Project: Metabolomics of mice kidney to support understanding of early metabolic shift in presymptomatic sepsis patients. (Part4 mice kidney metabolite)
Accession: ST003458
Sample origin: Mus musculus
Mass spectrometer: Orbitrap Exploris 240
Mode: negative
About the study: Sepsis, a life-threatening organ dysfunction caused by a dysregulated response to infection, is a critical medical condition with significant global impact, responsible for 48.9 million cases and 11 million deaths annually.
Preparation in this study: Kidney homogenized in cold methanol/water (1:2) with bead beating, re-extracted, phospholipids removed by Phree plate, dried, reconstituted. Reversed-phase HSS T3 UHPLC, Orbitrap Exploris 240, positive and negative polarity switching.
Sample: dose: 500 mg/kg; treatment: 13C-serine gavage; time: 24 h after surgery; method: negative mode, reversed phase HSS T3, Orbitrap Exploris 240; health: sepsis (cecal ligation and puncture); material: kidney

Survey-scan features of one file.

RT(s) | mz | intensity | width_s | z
167 | 100.934 | 8.5e5 | 3 | -
168 | 156.030 | 8.6e5 | 4 | 1
172 | 307.984 | 7.9e5 | 4 | 1
172 | 68.996 | 7.4e5 | 21 | 1
172 | 287.926 | 2.7e6 | 5 | 1
172 | 297.955 | 1.2e6 | 5 | 1
177 | 100.934 | 9.9e5 | 3 | -
179 | 145.931 | 1.7e6 | 5 | -
186 | 187.109 | 9.4e5 | 5 | 1
192 | 248.950 | 1.7e6 | 4 | 1
192 | 160.062 | 8.4e5 | 5 | 1
197 | 100.934 | 8.2e5 | 3 | -
208 | 215.869 | 1.8e6 | 56 | -
208 | 217.866 | 1.2e6 | 56 | -
208 | 127.870 | 1.0e6 | 56 | 1
212 | 100.934 | 1.1e6 | 3 | -
213 | 225.897 | 2.1e6 | 57 | 1
213 | 135.902 | 1.8e6 | 69 | -
213 | 207.931 | 8.3e5 | 78 | -
231 | 360.099 | 1.4e6 | 4 | 1
231 | 275.010 | 1.3e6 | 4 | -
237 | 215.869 | 1.7e6 | 8 | 1
241 | 145.931 | 2.4e6 | 51 | 1
242 | 285.073 | 1.6e6 | 5 | -
242 | 146.939 | 8.8e5 | 190 | -
243 | 380.224 | 1.2e6 | 3 | 1
247 | 135.902 | 1.7e6 | 4 | -
248 | 215.869 | 1.5e6 | 6 | 1
249 | 145.931 | 2.8e6 | 6 | -
250 | 275.010 | 1.9e6 | 7 | -
252 | 360.099 | 6.4e6 | 5 | 1
252 | 406.104 | 2.6e6 | 5 | 1
252 | 491.194 | 1.8e6 | 4 | 1
252 | 316.109 | 1.3e6 | 5 | 1
252 | 276.018 | 1.1e6 | 5 | 1
252 | 445.188 | 9.7e5 | 4 | 1
253 | 231.020 | 1.3e6 | 5 | 1
256 | 217.119 | 8.1e5 | 4 | 1
257 | 225.897 | 1.0e6 | 10 | -
258 | 135.031 | 9.3e6 | 3 | 1
258 | 235.926 | 2.6e6 | 10 | 1
264 | 218.067 | 2.3e6 | 3 | 1
264 | 220.074 | 7.5e5 | 3 | 1
265 | 262.087 | 2.6e6 | 3 | 1
265 | 217.119 | 1.4e7 | 3 | 1
265 | 231.932 | 2.1e6 | 5 | -
265 | 187.942 | 1.7e6 | 5 | -
265 | 180.067 | 1.7e6 | 3 | 1
265 | 267.099 | 1.0e6 | 3 | 1
267 | 286.188 | 1.5e6 | 3 | 1
269 | 145.931 | 1.3e6 | 6 | -
269 | 225.897 | 9.5e5 | 4 | 1
269 | 135.902 | 8.0e5 | 4 | 1
270 | 263.023 | 5.4e6 | 3 | 1
272 | 103.040 | 2.0e6 | 3 | 1
272 | 237.934 | 1.4e6 | 3 | 1
272 | 227.905 | 1.2e6 | 3 | 1
272 | 247.962 | 1.2e6 | 3 | 1
274 | 245.114 | 1.6e6 | 3 | 1
274 | 151.026 | 8.7e6 | 3 | 1
276 | 258.146 | 7.7e5 | 3 | -
276 | 231.135 | 1.1e6 | 3 | 1
277 | 357.055 | 8.6e6 | 3 | 1
277 | 243.062 | 7.7e6 | 3 | 1
277 | 112.986 | 5.6e6 | 7 | 1
277 | 279.039 | 4.7e6 | 3 | 1
277 | 359.109 | 1.8e6 | 3 | 1
277 | 306.058 | 1.2e6 | 3 | 1
277 | 289.068 | 1.1e6 | 3 | 1
277 | 387.985 | 1.0e6 | 3 | 1
277 | 367.927 | 8.3e5 | 3 | 1
278 | 115.040 | 7.6e5 | 4 | 1
279 | 103.040 | 7.9e5 | 4 | 1
280 | 245.114 | 8.7e6 | 3 | 1
280 | 336.060 | 1.3e6 | 3 | 1
280 | 336.168 | 1.0e6 | 3 | 1
281 | 258.146 | 3.6e6 | 3 | 1
282 | 652.343 | 1.9e6 | 3 | 1
282 | 146.939 | 8.2e5 | 166 | -
284 | 249.934 | 2.0e6 | 5 | -
284 | 161.046 | 2.0e7 | 3 | 1
284 | 143.035 | 2.8e6 | 3 | 1
284 | 331.084 | 1.9e6 | 3 | 1
284 | 68.996 | 1.7e6 | 45 | 1
285 | 99.045 | 2.7e6 | 3 | 1
285 | 101.024 | 1.5e6 | 3 | 1
286 | 231.135 | 7.0e6 | 3 | 1
288 | 337.044 | 2.2e6 | 3 | 1
289 | 194.049 | 1.4e6 | 3 | 1
293 | 461.227 | 2.2e6 | 3 | 1
293 | 304.151 | 1.1e6 | 3 | 1
296 | 259.130 | 1.7e6 | 3 | 1
296 | 341.060 | 1.1e6 | 3 | 1
298 | 225.897 | 8.4e5 | 12 | 1
298 | 135.902 | 7.4e5 | 12 | 1
299 | 235.926 | 1.5e6 | 16 | 1
299 | 145.931 | 1.2e6 | 16 | -
300 | 237.088 | 9.2e5 | 3 | 1
301 | 201.124 | 5.3e6 | 3 | 1
301 | 346.047 | 1.1e6 | 3 | 1
